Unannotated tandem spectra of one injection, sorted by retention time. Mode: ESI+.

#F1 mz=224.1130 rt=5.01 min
strong (>30%): 208.1131, 209.1219
medium (10-30%): 210.1261

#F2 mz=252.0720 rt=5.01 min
strong (>30%): 237.0791
medium (10-30%): 89.0356, 209.0805, 238.0837
weak (<10%): 83.0876, 89.0297, 89.0423, 107.0822, 136.1202, 158.0691, 171.1119, 180.0788, 197.1280, 209.0934, 210.0844, 210.0956, 223.0916, 238.0694

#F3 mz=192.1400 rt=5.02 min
strong (>30%): 106.0700, 121.0924, 151.0538
medium (10-30%): 68.9877, 98.1002, 107.0858, 110.0063, 120.0806, 122.0954, 135.1154, 148.1185, 149.1002, 150.0646, 152.0592, 164.0618
weak (<10%): 122.0886, 147.1115, 150.0388

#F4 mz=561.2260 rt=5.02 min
strong (>30%): 84.0823, 103.0391, 133.0844, 270.1379, 288.1496, 336.2435, 351.7154, 366.1638, 414.1994, 418.2025, 438.9588, 561.2213
medium (10-30%): 89.0672, 127.0729, 187.1387, 298.0766, 471.6725, 503.1749

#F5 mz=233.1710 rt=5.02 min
strong (>30%): 69.0445, 151.1240
weak (<10%): 83.0856, 91.0512, 93.0717, 100.1139, 134.0617, 141.0769, 151.0518, 152.0687, 152.0787, 152.1285, 187.1149

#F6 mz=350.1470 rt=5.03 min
strong (>30%): 107.0490, 213.0917
medium (10-30%): 107.0573, 138.0960, 214.0982
weak (<10%): 95.0484, 114.0992, 119.0485, 122.0672, 138.0627, 138.0876, 139.0991, 185.0995, 195.0794, 227.1082, 237.1172, 304.0714, 318.2139

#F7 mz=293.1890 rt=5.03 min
strong (>30%): 211.1446
medium (10-30%): 129.0662, 177.1394
weak (<10%): 83.0594, 83.0671, 151.1332, 165.1396, 178.1472, 187.1134, 191.1562, 192.1653, 201.7622, 211.0084, 212.1413, 212.1530, 219.1857, 275.1381

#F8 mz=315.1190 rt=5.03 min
strong (>30%): 212.1081
medium (10-30%): 195.1008, 212.1238, 213.1168, 233.1065, 300.0604
weak (<10%): 106.0672, 107.0608, 117.0480, 182.1006, 197.1295, 199.1439, 215.0851, 234.1156, 234.1597, 279.1997, 279.2147, 298.2201

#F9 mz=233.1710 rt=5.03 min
strong (>30%): 69.0431, 69.0495, 151.1243
weak (<10%): 55.0596, 70.0543, 83.0906, 105.0696, 119.0887, 124.0416, 129.0718, 134.0630, 134.0959, 142.8981, 149.0319, 151.0040, 151.0559, 152.1256, 173.1360

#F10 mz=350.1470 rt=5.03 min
strong (>30%): 107.0515, 213.0918
medium (10-30%): 138.0919, 214.0950
weak (<10%): 108.0543, 185.0950, 195.0879, 223.1819, 225.0921, 227.1110

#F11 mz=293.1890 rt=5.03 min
strong (>30%): 129.0668, 211.1458
medium (10-30%): 177.1397, 212.1495
weak (<10%): 83.0604, 83.0659, 91.0499, 130.0710, 131.0907, 144.0652, 165.1375, 177.1018, 177.1508, 192.1709, 203.1112, 209.0741, 219.1859, 275.1517

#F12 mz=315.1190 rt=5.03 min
strong (>30%): 212.1087
medium (10-30%): 195.0894, 199.1510, 300.0656
weak (<10%): 117.0654, 118.0709, 121.0242, 151.0799, 195.1108, 196.0925, 199.1588, 215.1001, 229.1087, 233.1124, 238.0706, 250.1673, 283.1457, 300.0475

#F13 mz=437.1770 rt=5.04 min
strong (>30%): 145.0181, 189.0414, 189.0516, 233.0707, 277.1049, 282.1251, 370.1718, 392.1858, 414.1950
medium (10-30%): 204.9814, 277.0875, 303.1132, 348.1572, 348.1688, 370.1870, 386.1674, 392.6711, 397.1213

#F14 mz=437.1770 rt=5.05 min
strong (>30%): 348.1590, 370.1757, 392.1923, 414.2017
medium (10-30%): 121.0373, 189.0395, 192.0472, 201.1079, 233.0628, 233.0744, 241.1471, 392.1717, 393.1974, 403.0908, 419.2342, 420.2294, 427.7354, 437.1740

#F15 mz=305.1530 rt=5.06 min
strong (>30%): 91.0549, 189.0028, 214.1804, 223.0366, 223.0458
medium (10-30%): 117.0336, 125.0380, 142.0386, 145.0211, 179.0346, 187.0849, 196.0667, 196.1357, 201.1376, 206.1199, 222.1611, 224.0487, 230.1162

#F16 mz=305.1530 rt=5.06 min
strong (>30%): 91.0550, 149.0225, 187.0875, 189.0055, 214.1865
medium (10-30%): 93.0694, 122.0697, 141.0697, 151.0393, 178.1300, 183.1211, 198.0477, 223.0496, 223.0650, 245.1210, 247.0415, 265.0488, 305.1526

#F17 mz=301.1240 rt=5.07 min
strong (>30%): 185.0874, 219.0479, 301.1227
medium (10-30%): 69.0469, 162.0302, 191.0817
weak (<10%): 69.0403, 120.0811, 157.0833, 202.1412, 204.0850, 213.0591, 241.0908, 256.0779, 265.1529, 283.0977, 284.2044, 286.0345

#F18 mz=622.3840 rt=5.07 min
strong (>30%): 89.0590, 103.0764, 133.0863, 147.1027, 177.1099, 605.3760, 622.3906
medium (10-30%): 86.1026, 177.1185, 208.0683
weak (<10%): 134.0916, 159.1024, 221.1401, 353.1513, 416.2570, 456.1562, 457.0971, 599.6315

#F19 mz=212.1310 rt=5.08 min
strong (>30%): 85.0652, 182.0962
medium (10-30%): 85.0703, 91.0588, 129.0766, 131.0400, 144.0568, 170.0695, 170.0985, 183.1013, 183.1156, 185.0620, 185.1081, 196.1191, 197.1247, 197.1380, 198.1365, 210.1317

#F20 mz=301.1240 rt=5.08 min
strong (>30%): 219.0452, 301.1248
medium (10-30%): 69.0472, 185.0813, 185.0930, 220.1484, 245.0823, 257.0859
weak (<10%): 115.0541, 202.0767, 216.1127, 220.0585, 226.1298, 256.1050, 256.2156, 258.1841, 272.1734, 284.2445

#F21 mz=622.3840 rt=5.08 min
strong (>30%): 89.0605, 103.0782, 133.0848, 147.1038, 622.3748
medium (10-30%): 117.0911, 175.1009, 256.2187, 265.1630, 266.1692, 433.2521, 447.0934, 525.1407, 581.7608, 605.3758
weak (<10%): 177.1084, 191.1238, 273.1132

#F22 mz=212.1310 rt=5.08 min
strong (>30%): 85.0692, 91.0531, 165.0729, 182.1001, 196.1138, 197.1197
medium (10-30%): 85.0631, 100.1139, 115.0556, 119.0588, 127.0577, 129.0672, 142.0725, 142.0856, 143.0812, 152.0627, 156.0741, 157.0691

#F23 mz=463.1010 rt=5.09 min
strong (>30%): 168.0688, 210.1526, 251.1039, 267.0584, 272.0320, 279.1448, 297.0703, 326.2899, 331.7555, 347.1090, 347.1226, 355.7524, 357.4383, 379.1674, 390.1833, 404.1985, 437.2663, 445.2187

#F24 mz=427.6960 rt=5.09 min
strong (>30%): 55.0543, 95.0921, 100.1141, 120.0764, 157.1456, 207.0902, 228.1788, 236.1652, 288.1140, 316.1324, 342.1584, 346.1606, 351.2281, 382.1842, 383.1970, 387.1770, 406.7346, 411.1924

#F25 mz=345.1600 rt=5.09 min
strong (>30%): 163.0500, 215.1236, 216.1314, 229.1065, 287.1423, 287.1537, 288.1580
medium (10-30%): 142.1302, 177.1309, 200.0979, 218.1150, 239.0769, 245.1456, 263.1013, 285.2085, 293.2232, 296.7157, 324.9263

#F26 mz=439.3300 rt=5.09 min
strong (>30%): 119.0528, 128.0766, 156.1470, 159.1183, 161.1331, 179.1505, 201.1669, 215.1773, 225.1860, 228.1645, 243.1193, 285.0847, 287.7235, 313.2848, 353.1176, 381.2934, 405.2612, 422.3477

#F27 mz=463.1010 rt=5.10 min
strong (>30%): 112.1151, 149.0281, 207.0739, 221.0930, 225.1979, 226.1978, 268.2151, 271.0862, 278.1617, 291.1278, 315.1342, 344.2750, 357.1460, 369.0948, 445.1722, 460.2227
medium (10-30%): 264.1108, 433.1269

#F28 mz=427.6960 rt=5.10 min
strong (>30%): 107.0687, 111.1054, 112.1146, 143.1099, 176.0492, 190.1280, 196.1688, 207.0724, 315.2033, 327.2291, 333.2755, 347.2481, 380.0209, 381.1907, 387.1881, 406.2256, 409.2352, 410.2552

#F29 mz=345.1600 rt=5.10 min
strong (>30%): 215.1254, 287.1473
medium (10-30%): 215.1436, 225.0995, 229.0989, 229.1120, 240.1878, 254.0717, 263.1428, 264.1652
weak (<10%): 161.0954, 212.1702, 223.1356, 228.9766, 235.9717, 246.1489, 273.1837, 317.1881

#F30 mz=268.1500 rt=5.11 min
strong (>30%): 122.0964, 130.0658, 147.0921
medium (10-30%): 120.0805, 131.0710, 132.0701, 251.1561
weak (<10%): 94.0683, 103.0548, 105.0709, 106.0705, 107.0748, 123.1063, 132.0602, 132.0804

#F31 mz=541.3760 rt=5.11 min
strong (>30%): 114.0868, 114.0951, 211.1609, 228.1627, 283.2385, 341.2348, 341.2491, 392.2921, 393.2089, 393.2815, 396.3185, 396.3314, 410.3128, 411.2970, 523.3982, 524.3708
medium (10-30%): 166.1256, 505.3701

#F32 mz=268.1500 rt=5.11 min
strong (>30%): 120.0814, 122.0971, 130.0659, 147.0927
medium (10-30%): 132.0694
weak (<10%): 94.0654, 103.0540, 107.0743, 123.1023, 131.0666, 132.0808, 148.0950, 151.1254, 251.1555

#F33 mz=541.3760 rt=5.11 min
strong (>30%): 228.1592, 341.2396, 393.2133, 396.3197, 396.3388, 410.2992, 523.3892
medium (10-30%): 114.0913, 114.0975, 266.2136, 283.2367, 323.2465, 341.2543, 358.2716, 411.2924, 413.3453, 466.2242, 523.4131

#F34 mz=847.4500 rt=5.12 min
strong (>30%): 847.4504
weak (<10%): 722.3571, 793.1862, 823.7534

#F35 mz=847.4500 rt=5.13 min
strong (>30%): 847.4536
weak (<10%): 532.7661, 829.4278

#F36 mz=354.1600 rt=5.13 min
strong (>30%): 278.1375, 296.1500, 296.1598
medium (10-30%): 114.0884, 129.0727, 149.0325, 157.0898, 164.0722, 185.1020, 188.9871, 207.0775, 225.1182, 238.1576, 253.0878, 272.0917, 296.0918, 297.1468, 327.1504

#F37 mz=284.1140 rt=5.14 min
strong (>30%): 253.0504, 270.0531
medium (10-30%): 137.0251, 197.0601, 213.0577, 225.0556
weak (<10%): 94.0676, 122.0594, 134.0372, 147.0996, 149.0227, 150.0262, 169.0658, 214.0580, 214.0702, 242.0591, 269.0422, 269.0540

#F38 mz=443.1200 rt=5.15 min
strong (>30%): 128.0714, 204.9814, 206.0224, 207.0642, 213.0960, 214.1408, 214.1501, 219.0272, 235.0417, 264.1073, 323.1198, 337.0896, 356.1542, 385.0643, 397.1916, 400.1730, 406.2508, 422.1950

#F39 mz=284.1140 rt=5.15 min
strong (>30%): 225.0552, 253.0503, 270.0529
medium (10-30%): 137.0250, 214.0668
weak (<10%): 134.0357, 186.0731, 197.0622, 213.0470, 213.0592, 214.0575, 229.0845, 229.0945, 269.0469

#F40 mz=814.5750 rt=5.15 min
strong (>30%): 814.5768
weak (<10%): 207.0752, 233.0471, 379.0464, 541.7064, 562.2526, 591.2110, 615.6983, 616.1221, 626.2287, 657.8538, 659.2032, 671.3523, 711.3630, 751.3452, 770.3899, 795.9690, 803.3279

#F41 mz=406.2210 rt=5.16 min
strong (>30%): 365.1960
medium (10-30%): 89.0591, 133.0882, 347.1808, 366.1982
weak (<10%): 80.0532, 89.0658, 90.0691, 102.0696, 133.0979, 265.1100, 267.0735, 289.1480, 307.1532, 308.1537, 362.1604, 369.1492, 389.1917

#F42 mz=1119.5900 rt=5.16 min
strong (>30%): 455.3530, 473.3621, 649.3962
medium (10-30%): 437.3424, 456.3546, 473.3770, 474.3673, 617.4127, 635.4105, 635.4324, 650.3976, 811.4514, 973.4980, 974.5076
weak (<10%): 456.3742, 613.3683, 613.3862, 636.4219

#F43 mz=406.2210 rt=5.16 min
strong (>30%): 365.1957
medium (10-30%): 366.2035
weak (<10%): 80.0537, 89.0629, 102.0679, 114.0931, 133.0879, 134.0621, 203.1117, 307.1557, 319.0744, 347.1881, 348.1941, 378.9609

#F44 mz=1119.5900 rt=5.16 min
strong (>30%): 455.3528, 473.3637, 649.3978
medium (10-30%): 437.3437, 456.3559, 474.3713, 613.3839, 635.4207, 650.4044, 973.5155
weak (<10%): 438.3469, 617.4065, 631.3755, 636.4180, 636.4371, 811.4608, 812.4570, 973.4837

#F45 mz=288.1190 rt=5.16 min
strong (>30%): 195.0907, 195.1030
medium (10-30%): 92.0491, 196.0980
weak (<10%): 81.0717, 94.0654, 105.0693, 151.0437, 185.1032, 197.0925, 206.1213, 207.1129, 211.0688, 219.0381, 253.0411, 256.0615, 270.2383, 275.1407

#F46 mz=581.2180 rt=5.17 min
strong (>30%): 159.0488, 278.1144, 288.1325, 289.1577, 369.1242, 383.1421, 384.1585

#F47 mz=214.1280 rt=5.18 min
strong (>30%): 185.1208
medium (10-30%): 171.1069
weak (<10%): 142.0674, 169.0925, 170.0968, 172.1118, 184.1073, 184.1175, 185.0704, 186.1162, 186.1257, 198.1232, 198.1345, 199.1308, 199.1405, 200.1417

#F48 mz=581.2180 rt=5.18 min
strong (>30%): 204.0797, 383.1526, 384.1522, 442.0954, 533.2103, 564.2370

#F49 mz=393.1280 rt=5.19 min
strong (>30%): 83.0919, 112.1198, 137.0783, 187.0924, 222.1906, 227.9733, 273.1041, 277.0660, 279.2226, 294.1534, 312.0881, 312.1942, 335.1102, 335.1283, 347.1636, 358.1938, 363.1200, 376.1831

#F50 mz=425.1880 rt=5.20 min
strong (>30%): 425.1856
medium (10-30%): 112.1163, 156.1817, 182.1485, 188.0420, 209.0848, 216.8409, 233.9885, 299.0616, 299.1238, 299.1946, 314.1312, 337.2608, 339.0464, 385.1651
weak (<10%): 177.1089, 182.0885, 294.1367

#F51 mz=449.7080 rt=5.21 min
strong (>30%): 96.0841, 149.0307, 182.1030, 229.0605, 238.1473, 244.1475, 266.1415, 296.0833, 387.0858, 390.2807, 404.2546, 416.1418, 428.2240, 433.1489
medium (10-30%): 227.0979, 265.1617, 358.1818, 368.0430

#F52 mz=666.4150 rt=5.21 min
strong (>30%): 103.0762, 133.0865, 147.1067, 177.1152
medium (10-30%): 89.0596, 89.0709, 147.0951, 178.1155, 191.1331, 220.1398, 649.4086, 650.4106
weak (<10%): 59.0509, 149.0679, 242.1539, 392.1591, 521.2765, 560.3220

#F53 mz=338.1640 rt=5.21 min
strong (>30%): 119.0511, 123.0446, 123.0858, 147.0803, 179.1060, 183.0890, 189.0917, 195.0822, 207.1076, 223.0417, 233.1580, 239.1407, 240.2051, 251.0674, 251.2047, 269.0930, 304.3211, 321.2031

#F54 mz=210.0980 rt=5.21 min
strong (>30%): 195.1055
medium (10-30%): 196.1098
weak (<10%): 83.0165, 88.9561, 93.0684, 100.0801, 100.1213, 106.0704, 117.0579, 141.0833, 165.0681, 180.0796, 191.9684, 193.0139, 194.0959, 194.1060, 208.1038, 208.1117

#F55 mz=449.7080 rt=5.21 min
strong (>30%): 71.0514, 87.0502, 103.0597, 112.1125, 120.0859, 139.1098, 169.0494, 229.0113, 247.9849, 269.0856, 293.3264, 303.2738, 309.1989, 345.1384, 345.8351, 404.1786, 411.2025, 441.6954

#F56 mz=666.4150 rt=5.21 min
strong (>30%): 103.0781, 117.0941, 133.0855, 133.0921, 180.2248, 649.4896
medium (10-30%): 89.0614, 103.0431, 103.0853, 147.1017, 177.1173, 262.1663, 327.1375, 339.2031, 353.2187, 422.3089, 550.8917, 605.7515

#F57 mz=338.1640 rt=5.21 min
strong (>30%): 91.0551, 109.0720, 123.0448, 151.0471, 151.0868, 159.1113, 194.1226, 217.1281, 220.0540, 220.1489, 233.0614, 251.2192, 253.1830, 257.0818, 257.1316, 265.2021, 266.0896, 336.1396

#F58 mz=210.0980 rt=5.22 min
strong (>30%): 195.1052
medium (10-30%): 180.0879
weak (<10%): 65.0392, 87.9562, 100.0856, 115.0633, 117.0704, 122.9564, 135.0846, 155.0829, 168.1039, 181.0865, 181.0984, 187.0067, 193.0865, 194.0987, 195.0822, 196.1086

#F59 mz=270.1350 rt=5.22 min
strong (>30%): 187.0818, 188.0860
medium (10-30%): 187.0897, 188.0974, 252.1733
weak (<10%): 69.0431, 83.0842, 109.1049, 114.0923, 114.1037, 124.0778, 150.1106, 160.1578, 189.0829, 225.0942, 240.1410, 252.1845, 253.1805

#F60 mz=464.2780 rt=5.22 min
strong (>30%): 251.0917, 251.1075, 383.1690, 384.1077, 413.1939, 446.2361
medium (10-30%): 138.0690, 151.0787, 219.0757, 251.1374, 281.1581, 284.1866, 287.0947, 361.1832, 400.8036, 422.1547, 446.2097, 448.2945

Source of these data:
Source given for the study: cover crops
Preparation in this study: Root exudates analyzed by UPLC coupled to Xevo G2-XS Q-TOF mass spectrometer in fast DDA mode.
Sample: material: root exudate
Data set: CoverCrop RootExudates LCMS/MS DDA
Tags: cover crops
